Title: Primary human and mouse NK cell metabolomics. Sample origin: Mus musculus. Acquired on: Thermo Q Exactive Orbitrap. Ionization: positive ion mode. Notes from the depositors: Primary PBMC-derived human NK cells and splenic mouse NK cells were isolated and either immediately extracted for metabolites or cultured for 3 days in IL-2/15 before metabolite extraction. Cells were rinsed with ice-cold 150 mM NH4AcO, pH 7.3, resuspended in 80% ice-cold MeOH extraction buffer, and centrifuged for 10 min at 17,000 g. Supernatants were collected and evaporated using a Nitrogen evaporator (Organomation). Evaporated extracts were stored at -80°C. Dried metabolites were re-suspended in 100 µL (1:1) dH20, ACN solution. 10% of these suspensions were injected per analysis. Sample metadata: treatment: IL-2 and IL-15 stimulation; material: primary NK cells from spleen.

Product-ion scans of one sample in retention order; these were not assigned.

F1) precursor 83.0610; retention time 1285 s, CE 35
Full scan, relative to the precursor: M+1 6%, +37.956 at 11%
83.061, 100; 69.275, 7

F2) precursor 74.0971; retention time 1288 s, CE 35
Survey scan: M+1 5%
74.097, 100; 74.061, 4

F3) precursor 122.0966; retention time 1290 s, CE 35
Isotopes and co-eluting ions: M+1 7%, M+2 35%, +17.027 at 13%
122.097, 100; 79.055, 1

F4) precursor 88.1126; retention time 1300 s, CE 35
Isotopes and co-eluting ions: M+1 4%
88.113, 100; 70.066, 96; 72.933, 7

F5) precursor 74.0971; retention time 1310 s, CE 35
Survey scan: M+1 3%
74.097, 100; 74.061, 6

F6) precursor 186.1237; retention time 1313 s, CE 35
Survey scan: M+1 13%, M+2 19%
186.124, 100; 140.119, 5; 110.061, 2; 78.988, 1; 57.954, 1

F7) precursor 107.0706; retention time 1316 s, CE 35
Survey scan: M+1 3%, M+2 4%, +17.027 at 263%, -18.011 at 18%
57.245, 100; 97.796, 93

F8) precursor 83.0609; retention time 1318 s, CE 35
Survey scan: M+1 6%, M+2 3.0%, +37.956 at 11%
83.061, 100; 69.944, 11; 62.400, 9; 59.207, 9; 58.045, 8

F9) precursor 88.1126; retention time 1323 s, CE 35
70.066, 100; 88.113, 91; 51.779, 7

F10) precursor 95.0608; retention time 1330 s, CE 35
95.061, 100; 68.050, 16; 69.650, 6; 84.401, 6

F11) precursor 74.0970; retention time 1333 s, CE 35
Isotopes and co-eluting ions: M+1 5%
74.097, 100; 57.071, 1

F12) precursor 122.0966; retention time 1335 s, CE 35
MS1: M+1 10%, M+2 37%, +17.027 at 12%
122.097, 100
